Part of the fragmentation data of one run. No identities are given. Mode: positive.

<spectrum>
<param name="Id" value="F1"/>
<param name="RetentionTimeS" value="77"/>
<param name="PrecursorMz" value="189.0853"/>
<mz_array>95.0541 97.0785 102.0515 102.6329</mz_array>
<intensity_array>10 12 100 3</intensity_array>
</spectrum>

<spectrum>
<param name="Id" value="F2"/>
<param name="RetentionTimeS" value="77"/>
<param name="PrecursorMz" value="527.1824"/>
<mz_array>101.9525 102.0516 113.9833 114.0514 115.9367 131.9684 132.0640 143.8242 189.0752 235.0901 238.1840 280.0490 282.9938 292.8780 293.0954 293.3531 293.8235 298.9134 302.0094 347.0017</mz_array>
<intensity_array>3 100 1 49 2 2 42 3 7 16 2 8 4 3 80 3 2 4 7 5</intensity_array>
</spectrum>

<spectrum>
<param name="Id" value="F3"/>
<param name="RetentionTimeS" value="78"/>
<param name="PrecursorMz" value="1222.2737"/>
<mz_array>293.0949 294.1007 295.1019 315.0769 585.2082 638.0969 639.0986 640.0807 877.2646 928.1929 929.1815 930.1846 930.4831 931.1859 932.1841 933.1729</mz_array>
<intensity_array>100 9 2 1 1 10 2 1 1 3 1 38 2 11 5 2</intensity_array>
</spectrum>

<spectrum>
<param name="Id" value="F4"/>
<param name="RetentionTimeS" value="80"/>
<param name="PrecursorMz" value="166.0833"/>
<mz_array>91.0480 92.0521 93.0640 102.0416 102.9715 103.0506 104.0520 107.0468 118.0592 119.0701 120.0781 121.0809</mz_array>
<intensity_array>9 1 3 6 1 69 8 6 1 2 100 13</intensity_array>
</spectrum>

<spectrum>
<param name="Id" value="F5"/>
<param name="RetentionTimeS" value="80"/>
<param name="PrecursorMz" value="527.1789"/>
<mz_array>101.0358 101.0859 102.0515 103.0472 103.8688 104.0578 111.9461 114.0513 115.1540 132.0661 148.0094 160.0717 167.0362 234.9093 235.0863 292.9525 293.0983 293.2657 294.0943 295.1550 313.8357 411.3104</mz_array>
<intensity_array>4 3 100 4 2 2 2 49 1 21 2 4 2 1 9 4 51 2 7 6 2 2</intensity_array>
</spectrum>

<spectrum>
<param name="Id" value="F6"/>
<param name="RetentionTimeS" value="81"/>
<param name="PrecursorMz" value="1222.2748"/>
<mz_array>293.0941 293.3366 294.0980 295.1054 585.1926 638.0955 639.1105 691.0012 877.2416 928.1859 929.1844 930.1815 931.1779 932.2011 933.1736</mz_array>
<intensity_array>100 1 16 3 2 9 2 1 1 2 2 34 14 5 1</intensity_array>
</spectrum>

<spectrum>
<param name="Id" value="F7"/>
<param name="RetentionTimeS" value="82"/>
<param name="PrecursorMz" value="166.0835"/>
<mz_array>91.0494 93.0646 94.0655 102.0414 103.0499 104.0518 107.0488 118.0617 120.0778 121.0815</mz_array>
<intensity_array>8 3 1 4 71 9 4 2 100 11</intensity_array>
</spectrum>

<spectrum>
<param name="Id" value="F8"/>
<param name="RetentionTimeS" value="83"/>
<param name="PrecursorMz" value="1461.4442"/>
<mz_array>293.0949 294.0983 295.1068 585.1859 586.1898 877.2715 878.2781 879.2823 1169.3550 1170.3655</mz_array>
<intensity_array>100 13 1 17 4 13 5 1 2 2</intensity_array>
</spectrum>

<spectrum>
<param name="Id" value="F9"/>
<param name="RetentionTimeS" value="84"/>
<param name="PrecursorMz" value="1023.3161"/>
<mz_array>132.0594 160.0589 293.0946 294.0990 295.0985 585.1840 586.1870 587.1940 877.2712 878.2845</mz_array>
<intensity_array>1 2 100 14 4 24 6 2 3 1</intensity_array>
</spectrum>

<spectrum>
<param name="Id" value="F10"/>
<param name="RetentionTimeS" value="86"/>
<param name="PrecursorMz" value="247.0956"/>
<mz_array>66.9514 103.0432 104.0669 104.9231 114.0495 116.0685 121.0902 132.0598</mz_array>
<intensity_array>10 14 30 7 30 79 31 100</intensity_array>
</spectrum>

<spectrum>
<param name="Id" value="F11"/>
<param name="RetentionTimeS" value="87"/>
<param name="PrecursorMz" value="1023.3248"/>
<mz_array>132.0603 160.0600 293.0946 294.0983 295.1004 585.1835 586.1829 587.1929 877.2816 878.2678</mz_array>
<intensity_array>1 1 100 13 3 27 4 2 3 2</intensity_array>
</spectrum>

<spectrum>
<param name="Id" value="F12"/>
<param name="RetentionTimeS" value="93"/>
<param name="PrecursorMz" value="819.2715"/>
<mz_array>102.0541 235.0852 293.0992 294.0802 295.2282 296.1142 315.0763 332.8156 526.1483 527.1708 528.1697 585.1863 645.7750 683.9840 723.2148</mz_array>
<intensity_array>89 29 100 12 4 6 17 8 13 13 20 11 7 14 7</intensity_array>
</spectrum>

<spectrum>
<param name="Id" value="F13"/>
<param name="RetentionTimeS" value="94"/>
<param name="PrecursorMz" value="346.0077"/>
<mz_array>87.9531 95.0574 97.0710 98.0747 99.0700 100.0860 100.9499 112.0969 114.1083 128.9845 130.9629 155.9908 159.0324 181.9517 258.0247 287.0948 299.0572 301.0202 302.0183 303.0139 318.1335 346.0094</mz_array>
<intensity_array>12 11 32 13 10 10 13 55 12 15 17 13 11 11 14 11 15 10 100 62 14 28</intensity_array>
</spectrum>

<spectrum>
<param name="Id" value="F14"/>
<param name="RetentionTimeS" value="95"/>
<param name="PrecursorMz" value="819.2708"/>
<mz_array>102.0576 236.0376 293.0925 293.3622 293.7273 293.9677 294.1144 300.0674 323.0750 468.5073 469.1598 480.6672 528.1742 639.8690</mz_array>
<intensity_array>22 14 100 4 3 4 18 4 3 5 9 6 11 6</intensity_array>
</spectrum>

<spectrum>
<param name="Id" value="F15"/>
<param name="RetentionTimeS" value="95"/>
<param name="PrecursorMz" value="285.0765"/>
<mz_array>95.0204 98.9946 103.0374 104.0425 105.0422 112.0475 114.0246 116.0391 125.0318 132.0228 143.0515 147.0522 207.0831 243.0458 257.0779 285.0783</mz_array>
<intensity_array>4 3 5 5 4 10 4 3 3 3 4 4 4 4 7 100</intensity_array>
</spectrum>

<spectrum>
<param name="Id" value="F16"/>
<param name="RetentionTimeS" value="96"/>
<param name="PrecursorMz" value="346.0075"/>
<mz_array>96.9507 97.0706 97.9622 99.0845 102.0699 111.0826 111.9827 112.0928 113.1187 116.9700 131.9722 133.9848 145.0195 150.9918 175.0351 198.0347 258.0401 258.1260 284.0298 302.0154 303.0044 311.9573</mz_array>
<intensity_array>13 55 12 11 10 21 9 49 10 6 47 10 11 15 7 9 11 9 8 100 24 6</intensity_array>
</spectrum>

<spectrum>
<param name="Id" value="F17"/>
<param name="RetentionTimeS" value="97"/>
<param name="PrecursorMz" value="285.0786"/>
<mz_array>105.0221 109.9863 112.0490 113.0302 118.0664 125.0097 127.0031 143.0526 154.0495 156.0308 224.2402 259.9184</mz_array>
<intensity_array>25 18 100 25 25 29 15 21 32 18 18 5</intensity_array>
</spectrum>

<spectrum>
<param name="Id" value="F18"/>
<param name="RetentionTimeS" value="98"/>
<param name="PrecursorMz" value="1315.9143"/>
<mz_array>293.0945 294.0976 295.1025 580.0939 585.1827 586.1751 587.1922 638.0966 877.2681 878.2876 930.1752 1169.3706 1170.3630</mz_array>
<intensity_array>100 12 1 2 20 4 2 1 8 3 1 2 1</intensity_array>
</spectrum>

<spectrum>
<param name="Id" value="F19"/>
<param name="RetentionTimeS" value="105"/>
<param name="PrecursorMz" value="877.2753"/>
<mz_array>132.0635 160.0592 189.8479 292.1970 292.7181 292.9609 293.0954 293.3408 294.0980 295.0985 296.0115 296.1056 297.9255 302.2575 314.3499 413.7437 497.7750 584.8437 587.2070 644.3582</mz_array>
<intensity_array>3 9 2 1 1 2 100 1 64 22 1 3 1 1 1 1 2 1 1 1</intensity_array>
</spectrum>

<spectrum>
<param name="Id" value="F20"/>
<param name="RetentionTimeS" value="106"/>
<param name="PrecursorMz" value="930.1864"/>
<mz_array>69.0745 293.0890 293.8487 294.0920 294.6956 295.0975 295.2271 296.1181 299.8772 302.7470 347.9505 349.0126 351.0108 597.7993 638.1031 639.1043 640.1033 641.0803 641.3519 642.2325 642.4467 643.0716</mz_array>
<intensity_array>9 100 5 26 5 15 4 8 6 4 5 16 11 8 21 23 50 9 7 8 5 5</intensity_array>
</spectrum>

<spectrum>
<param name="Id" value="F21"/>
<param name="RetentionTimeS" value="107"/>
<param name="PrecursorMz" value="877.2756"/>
<mz_array>83.1045 114.0435 160.0542 161.0521 291.7657 291.9544 292.8451 293.0943 293.3396 293.9309 294.1005 295.0989 295.3445 296.1101 297.9194 319.0970 341.3715 430.0088 586.3095 586.9344 621.6395 867.3243</mz_array>
<intensity_array>2 2 8 2 1 1 3 100 1 2 52 26 1 7 1 2 1 3 4 2 1 1</intensity_array>
</spectrum>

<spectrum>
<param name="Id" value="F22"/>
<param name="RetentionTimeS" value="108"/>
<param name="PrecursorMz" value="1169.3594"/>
<mz_array>293.0946 294.0975 295.0977 585.1838 586.1850 587.1891 872.1771 873.1995 877.2693 878.2787 930.1748</mz_array>
<intensity_array>100 14 4 36 9 1 2 1 9 4 1</intensity_array>
</spectrum>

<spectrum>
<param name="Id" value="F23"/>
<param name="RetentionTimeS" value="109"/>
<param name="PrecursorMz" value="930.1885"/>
<mz_array>47.9243 173.0164 261.8971 292.8336 293.0941 294.1009 294.2030 295.1044 335.0791 346.0611 347.0250 349.0061 494.2939 509.6622 638.0750 639.0972 640.1075 641.1026 643.1067 778.9943 814.1503 815.2423</mz_array>
<intensity_array>5 4 6 4 100 67 8 15 5 11 15 31 9 7 16 34 45 38 8 4 9 8</intensity_array>
</spectrum>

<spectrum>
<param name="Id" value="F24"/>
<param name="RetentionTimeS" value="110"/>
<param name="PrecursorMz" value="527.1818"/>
<mz_array>101.8812 102.0525 103.0503 114.0603 132.0644 143.0784 160.0578 160.1096 235.0932 236.7465 291.9416 292.8693 293.0961 294.0954 302.0309 310.3622 319.0526 338.9470 346.0137 350.1008 380.7607 482.3735</mz_array>
<intensity_array>4 100 12 13 47 7 7 5 8 2 2 2 87 21 9 2 4 4 4 3 4 2</intensity_array>
</spectrum>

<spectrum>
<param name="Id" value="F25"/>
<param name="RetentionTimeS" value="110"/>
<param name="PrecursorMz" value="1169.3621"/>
<mz_array>293.0950 294.0998 295.1072 585.1834 586.1884 587.1857 872.1845 873.1797 877.2784 878.2787</mz_array>
<intensity_array>100 12 2 29 8 2 1 1 7 2</intensity_array>
</spectrum>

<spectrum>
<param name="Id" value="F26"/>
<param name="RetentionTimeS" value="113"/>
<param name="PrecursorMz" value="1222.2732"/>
<mz_array>293.0952 294.0993 295.0996 315.0769 349.0117 350.9955 397.7493 585.1786 585.3503 638.0945 639.1058 690.9944 877.2948 928.1782 929.2216 930.1851 930.5021 931.1846 931.4147 932.2061 933.2139 983.1196</mz_array>
<intensity_array>100 13 3 1 2 2 1 4 1 11 2 1 2 2 2 34 1 13 2 5 3 2</intensity_array>
</spectrum>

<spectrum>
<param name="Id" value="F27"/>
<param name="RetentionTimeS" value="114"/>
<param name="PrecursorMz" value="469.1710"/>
<mz_array>54.0334 102.0508 132.0604 185.0022 292.6990 293.0974 294.1120 294.2244</mz_array>
<intensity_array>5 16 8 4 2 100 11 2</intensity_array>
</spectrum>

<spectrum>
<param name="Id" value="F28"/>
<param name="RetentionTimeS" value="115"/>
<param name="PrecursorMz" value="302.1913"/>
<mz_array>101.0200 102.0857 103.0918 104.9341 111.1069 123.1088 211.0468 297.9919 302.1914</mz_array>
<intensity_array>5 100 8 2 4 4 2 5 97</intensity_array>
</spectrum>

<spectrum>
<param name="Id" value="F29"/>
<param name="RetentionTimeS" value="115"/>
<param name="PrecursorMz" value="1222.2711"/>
<mz_array>293.0945 294.0952 295.1135 349.0193 585.1944 638.0938 639.0797 690.9999 928.1872 929.1917 930.1851 931.1860 931.4208 932.1871</mz_array>
<intensity_array>100 9 2 1 2 8 2 1 1 2 30 12 1 3</intensity_array>
</spectrum>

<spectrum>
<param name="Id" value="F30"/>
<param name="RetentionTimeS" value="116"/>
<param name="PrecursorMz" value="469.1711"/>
<mz_array>102.0483 114.0451 132.0593 133.0696 157.8043 188.1863 285.0664 292.8757 292.9666 293.0980 293.7877 293.9013 294.1102 295.0170 295.9061 300.2634 408.3109</mz_array>
<intensity_array>35 6 9 7 2 1 3 3 3 100 2 2 16 1 2 1 1</intensity_array>
</spectrum>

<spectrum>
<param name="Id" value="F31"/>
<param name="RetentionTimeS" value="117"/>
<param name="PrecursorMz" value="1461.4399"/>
<mz_array>293.0950 294.0973 295.0993 527.1738 580.0830 585.1827 586.1855 872.2115 873.1951 877.2798 877.4993 878.2643 1169.3541 1170.3629</mz_array>
<intensity_array>100 10 3 4 2 16 3 3 2 11 1 7 2 1</intensity_array>
</spectrum>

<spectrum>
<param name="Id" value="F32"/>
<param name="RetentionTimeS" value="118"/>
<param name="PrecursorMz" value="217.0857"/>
<mz_array>91.0465 93.0541 97.0739 99.0803 102.0440 104.0505 106.0782 116.0385 128.0366</mz_array>
<intensity_array>39 38 100 37 100 35 73 9 35</intensity_array>
</spectrum>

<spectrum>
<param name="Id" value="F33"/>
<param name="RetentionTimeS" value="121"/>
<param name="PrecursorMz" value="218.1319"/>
<mz_array>65.0169 97.0723 98.0759 98.9987 99.0866 100.0823 102.0481 104.0485 106.0670 107.0700 109.9202 116.0377 117.0550 118.0625 125.0702 126.0690 146.1264 159.0865 187.0746</mz_array>
<intensity_array>8 100 7 5 62 11 8 34 18 4 2 8 7 26 18 12 3 4 10</intensity_array>
</spectrum>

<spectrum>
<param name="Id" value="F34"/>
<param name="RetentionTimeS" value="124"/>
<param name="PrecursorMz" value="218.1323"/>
<mz_array>94.0590 97.0705 98.0752 99.0888 102.0480 104.0482 106.0574 107.0722 115.0457 116.8968 117.0626 118.0622 125.0697 128.0456 129.0387 132.0408 142.0668 146.0694 157.0730 159.0685 160.0852 173.0559</mz_array>
<intensity_array>12 100 4 31 12 18 11 4 3 3 6 13 8 4 3 3 4 7 3 4 5 4</intensity_array>
</spectrum>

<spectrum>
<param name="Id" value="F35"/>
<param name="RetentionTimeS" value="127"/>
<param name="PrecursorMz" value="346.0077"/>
<mz_array>97.0686 98.9402 99.9734 101.0038 101.9678 111.0845 112.0943 113.1010 116.9485 119.9464 128.9964 133.9783 188.9930 258.0275 300.0150 302.0192 303.0255 304.0102 312.0195 329.0016 343.0352 344.1938</mz_array>
<intensity_array>57 5 8 5 8 8 80 29 10 7 7 7 8 35 19 100 15 9 5 6 9 26</intensity_array>
</spectrum>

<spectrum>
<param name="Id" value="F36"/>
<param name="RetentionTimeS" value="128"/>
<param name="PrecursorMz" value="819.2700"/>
<mz_array>102.0503 160.0698 292.8884 293.0919 293.3232 293.7101 294.0961 297.1181 353.0245 394.6532 457.0663 626.1217 661.1013 804.2764</mz_array>
<intensity_array>47 10 3 100 6 7 17 3 16 7 9 3 6 9</intensity_array>
</spectrum>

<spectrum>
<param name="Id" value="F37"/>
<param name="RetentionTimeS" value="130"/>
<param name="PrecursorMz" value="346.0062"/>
<mz_array>95.0610 97.0690 97.9533 99.0843 111.0900 112.0965 113.9746 117.9591 128.0164 214.0596 258.0259 276.0403 290.0525 299.0642 300.0294 301.6810 302.0256 303.0160 312.0475 312.1617 321.0140 344.0006</mz_array>
<intensity_array>9 16 5 19 23 84 10 5 7 6 34 8 6 7 15 5 100 48 6 7 5 9</intensity_array>
</spectrum>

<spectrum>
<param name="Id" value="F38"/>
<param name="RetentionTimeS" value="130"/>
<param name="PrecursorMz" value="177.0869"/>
<mz_array>97.0682 102.0504 103.0547 135.9719</mz_array>
<intensity_array>17 100 17 22</intensity_array>
</spectrum>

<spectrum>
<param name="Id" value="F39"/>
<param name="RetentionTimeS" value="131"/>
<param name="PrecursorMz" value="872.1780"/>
<mz_array>150.0046 165.8920 207.0063 239.8891 291.7812 293.1007 293.7818 294.0919 299.2932 301.7104 349.0147 349.1292 423.2107 423.4628 423.6913 423.8151 530.6450 579.6346 580.0906 581.1129 581.6681 582.0920</mz_array>
<intensity_array>11 5 2 9 3 100 3 13 3 5 9 10 4 3 8 6 5 3 28 21 3 16</intensity_array>
</spectrum>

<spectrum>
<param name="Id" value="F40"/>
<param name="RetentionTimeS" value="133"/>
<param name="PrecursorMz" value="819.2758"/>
<mz_array>101.9509 102.0571 234.9664 235.0943 265.0160 293.0876 293.2362 294.0996 315.0772 351.0041 353.0268 471.4596 516.1898 526.2630 527.1716 528.1841 531.4554 651.6080 743.9390</mz_array>
<intensity_array>10 34 12 20 17 100 6 38 32 10 24 14 15 8 15 36 8 10 26</intensity_array>
</spectrum>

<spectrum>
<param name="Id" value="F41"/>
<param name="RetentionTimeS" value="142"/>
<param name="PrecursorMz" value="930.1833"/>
<mz_array>244.2387 292.9469 293.0903 293.3132 294.0947 295.0944 469.1928 636.5874 638.1093 639.1093 639.7006 639.8292 640.0810 640.2510 641.1216 642.1049 652.4406 693.4876 756.1733 776.3005 808.3931 814.2068</mz_array>
<intensity_array>15 15 100 5 73 25 11 7 25 85 6 6 52 16 45 17 7 7 11 13 6 12</intensity_array>
</spectrum>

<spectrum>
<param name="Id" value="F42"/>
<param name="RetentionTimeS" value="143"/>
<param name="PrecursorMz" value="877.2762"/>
<mz_array>160.0524 235.0833 258.2644 291.8199 292.7292 293.0921 293.6801 293.7932 293.9005 294.0985 294.7414 295.1038 296.0891 296.2938 300.3448 310.1779 315.0769 404.7574 765.7721</mz_array>
<intensity_array>5 6 4 3 2 100 2 2 1 28 2 13 16 3 3 2 8 5 1</intensity_array>
</spectrum>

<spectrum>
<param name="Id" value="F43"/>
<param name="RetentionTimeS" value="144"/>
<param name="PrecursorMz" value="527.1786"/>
<mz_array>102.0504 103.0525 112.0957 114.0565 131.9229 132.0649 133.0601 172.1510 235.0856 273.1451 292.8746 292.9837 293.0958 293.2268 294.0933 294.3183 295.1039 297.1558 324.7617 346.0147 349.0036 493.2159</mz_array>
<intensity_array>100 15 6 23 2 35 5 3 9 4 3 2 39 2 5 3 5 3 3 5 10 5</intensity_array>
</spectrum>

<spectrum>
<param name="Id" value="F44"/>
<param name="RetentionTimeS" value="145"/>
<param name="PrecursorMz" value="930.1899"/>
<mz_array>177.0802 261.2831 291.6974 293.0905 293.2793 295.0975 296.1042 331.0122 346.3397 349.0168 351.0055 509.5878 638.0880 639.0942 640.0960 640.2551 641.1263 646.3441 761.9004 814.3872 849.6786 873.1849</mz_array>
<intensity_array>8 7 4 100 4 46 9 10 4 42 9 13 19 20 40 10 10 8 8 10 7 6</intensity_array>
</spectrum>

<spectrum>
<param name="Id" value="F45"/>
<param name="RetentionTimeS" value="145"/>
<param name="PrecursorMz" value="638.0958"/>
<mz_array>102.0424 114.0544 116.0667 132.0607 133.0698 160.0645 161.0638 293.0936 294.0962 295.0958 346.0126 349.0176 491.9425</mz_array>
<intensity_array>1 4 2 12 1 4 1 100 17 7 3 3 1</intensity_array>
</spectrum>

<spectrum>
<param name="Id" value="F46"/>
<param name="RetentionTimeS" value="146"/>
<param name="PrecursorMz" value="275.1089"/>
<mz_array>118.0015 235.5277</mz_array>
<intensity_array>28 100</intensity_array>
</spectrum>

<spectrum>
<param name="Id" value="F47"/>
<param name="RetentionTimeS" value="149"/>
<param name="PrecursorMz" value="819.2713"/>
<mz_array>102.0469 160.0564 230.9281 235.0943 247.8954 293.0868 295.0911 360.9998 364.4120 527.1724 528.1661 765.8572 804.0706</mz_array>
<intensity_array>36 59 17 20 12 100 15 6 5 13 17 2 9</intensity_array>
</spectrum>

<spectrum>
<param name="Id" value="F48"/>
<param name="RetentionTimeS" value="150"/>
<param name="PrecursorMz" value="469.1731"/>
<mz_array>102.0501 114.0583 114.1294 115.1548 132.0600 160.0726 216.2149 291.7255 291.8113 292.7313 292.9238 293.0934 293.3521 294.0936 294.2940 295.0867 324.9749 344.1403 386.3470 444.2838</mz_array>
<intensity_array>15 9 3 1 3 4 3 1 2 1 2 100 1 11 1 7 4 3 1 4</intensity_array>
</spectrum>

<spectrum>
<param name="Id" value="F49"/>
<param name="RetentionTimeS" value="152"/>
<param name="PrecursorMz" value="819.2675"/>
<mz_array>102.0487 103.0657 145.1820 213.2031 235.1081 292.9299 293.0991 293.1999 294.1029 303.1659 415.0956 468.9115 483.1369 527.2341 528.1795 528.2995 582.7080 765.7252</mz_array>
<intensity_array>26 6 3 11 23 4 100 12 19 3 2 5 6 4 8 6 6 4</intensity_array>
</spectrum>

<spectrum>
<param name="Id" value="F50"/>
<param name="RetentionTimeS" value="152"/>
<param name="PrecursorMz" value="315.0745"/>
<mz_array>121.0329 125.1014 221.1374 266.8148 271.0565 271.7061 289.0550 301.8016 312.0972 315.0756</mz_array>
<intensity_array>6 5 5 1 11 3 6 2 7 100</intensity_array>
</spectrum>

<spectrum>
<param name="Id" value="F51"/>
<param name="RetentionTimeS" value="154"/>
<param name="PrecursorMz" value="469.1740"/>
<mz_array>102.0560 114.0525 132.0609 163.9407 250.1966 287.0903 292.7941 293.0959 294.1062 294.8096 295.1066 296.2221 303.0136 303.2027 346.0454 350.0142 374.9680 393.9954 407.0617 459.3441</mz_array>
<intensity_array>12 8 9 1 2 2 2 100 15 2 1 2 3 1 1 3 2 3 2 3</intensity_array>
</spectrum>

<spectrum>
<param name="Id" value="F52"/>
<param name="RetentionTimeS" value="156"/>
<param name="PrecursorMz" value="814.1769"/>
<mz_array>102.0028 102.0712 293.1012 294.1071 347.0022 349.0087 406.8813 522.0789 523.1000 523.2609 524.0735 527.2382 538.9695 560.7709 580.1199 581.1128 582.2193 638.0627 638.2033 681.0658 757.1214 760.9495</mz_array>
<intensity_array>7 8 100 24 25 17 26 66 53 8 8 24 14 13 14 16 23 22 30 9 19 10</intensity_array>
</spectrum>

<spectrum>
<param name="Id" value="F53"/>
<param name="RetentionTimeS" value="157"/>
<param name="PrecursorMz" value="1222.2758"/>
<mz_array>292.9675 293.0954 294.0977 295.0945 315.0756 347.0346 349.0219 469.1642 528.1601 585.1837 586.1760 638.1015 639.0993 642.0722 756.1725 928.1974 929.1738 930.1898 931.1722 932.1959 933.2260 983.0989</mz_array>
<intensity_array>2 100 12 2 2 3 3 2 2 3 2 7 2 2 1 2 2 36 15 2 2 2</intensity_array>
</spectrum>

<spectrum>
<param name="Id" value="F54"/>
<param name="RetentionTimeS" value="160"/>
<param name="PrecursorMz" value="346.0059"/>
<mz_array>95.0530 97.0740 99.0800 111.0903 112.1009 112.9490 113.1095 120.9757 131.9678 145.9890 150.9943 157.0015 187.9821 204.0251 258.0219 298.0841 301.0194 302.0158 303.0262 303.1201 343.0318 346.0042</mz_array>
<intensity_array>10 31 20 11 38 10 8 6 8 8 8 7 7 7 37 8 12 100 13 11 6 11</intensity_array>
</spectrum>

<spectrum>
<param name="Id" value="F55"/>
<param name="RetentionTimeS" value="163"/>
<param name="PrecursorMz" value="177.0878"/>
<mz_array>102.0517 102.2065 102.2883 102.6524 103.0542 112.0293</mz_array>
<intensity_array>100 7 9 8 18 6</intensity_array>
</spectrum>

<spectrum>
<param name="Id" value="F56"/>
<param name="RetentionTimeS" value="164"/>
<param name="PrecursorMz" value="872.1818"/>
<mz_array>235.8275 237.0838 293.0945 294.0894 308.1183 333.9901 478.0759 579.4310 580.0983 581.1030 582.1021 583.0952 584.5416 584.8192 585.3272 641.0970 642.1028 699.1231 765.7956 868.2537</mz_array>
<intensity_array>17 18 100 28 31 16 18 6 26 92 30 19 8 9 9 14 11 26 4 16</intensity_array>
</spectrum>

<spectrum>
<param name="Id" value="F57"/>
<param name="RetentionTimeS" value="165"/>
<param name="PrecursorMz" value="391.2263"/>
<mz_array>86.0876 111.0391 113.0268 129.0988 271.0496 284.1224 328.0646 336.4127 341.6890 344.1987 346.0098 360.2081 372.6894 388.7359</mz_array>
<intensity_array>44 42 45 100 42 69 27 31 46 30 29 39 39 37</intensity_array>
</spectrum>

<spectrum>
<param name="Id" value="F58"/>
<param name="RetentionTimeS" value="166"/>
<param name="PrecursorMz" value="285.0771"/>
<mz_array>45.9414 91.0590 109.0911 112.0046 117.0549 127.0120 131.0583 136.9200 145.0568 154.0362 157.0906 191.0679 193.0841 207.1080 255.0895 256.0764 257.0911 259.0642 259.1446 265.1177 285.0783</mz_array>
<intensity_array>4 2 2 3 3 2 4 2 1 4 3 3 4 4 3 2 4 2 4 3 100</intensity_array>
</spectrum>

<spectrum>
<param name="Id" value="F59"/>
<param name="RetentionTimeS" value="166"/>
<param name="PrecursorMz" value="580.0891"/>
<mz_array>73.0306 102.0511 103.1104 132.0606 210.1675 271.8823 271.9921 272.3164 293.0884 345.0068 346.0138 347.1841 349.0158 372.1257 478.4417</mz_array>
<intensity_array>20 85 4 59 15 40 7 9 100 26 25 7 59 20 18</intensity_array>
</spectrum>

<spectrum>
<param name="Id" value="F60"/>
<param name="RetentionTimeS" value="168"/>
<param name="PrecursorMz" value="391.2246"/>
<mz_array>77.1031 95.0214 100.0701 105.0635 113.0390 115.0837 121.0661 129.1123 130.0781 139.0798 149.1074 156.1041 271.0504 284.1089 289.0826 315.1730 349.6824 360.2374 371.1496 372.2123 388.6923 389.2243</mz_array>
<intensity_array>23 70 22 50 22 26 24 32 27 21 21 21 100 42 22 21 25 48 22 26 21 23</intensity_array>
</spectrum>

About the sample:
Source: Homo sapiens
Instrument: micrOTOF-Q II
Run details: clinical group: COVID-19 (SARS-CoV-2), hospitalized; method: reverse phase C18, ESI positive, micrOTOF-Q II; material: blood; extract: acetonitrile-methanol (1:1)
Project: Randomized clinical trial for the treatment of moderate to severe cases of the disease caused by the new coronavirus-2019 with chloroquine and placebo versus chloroquine and colchicine
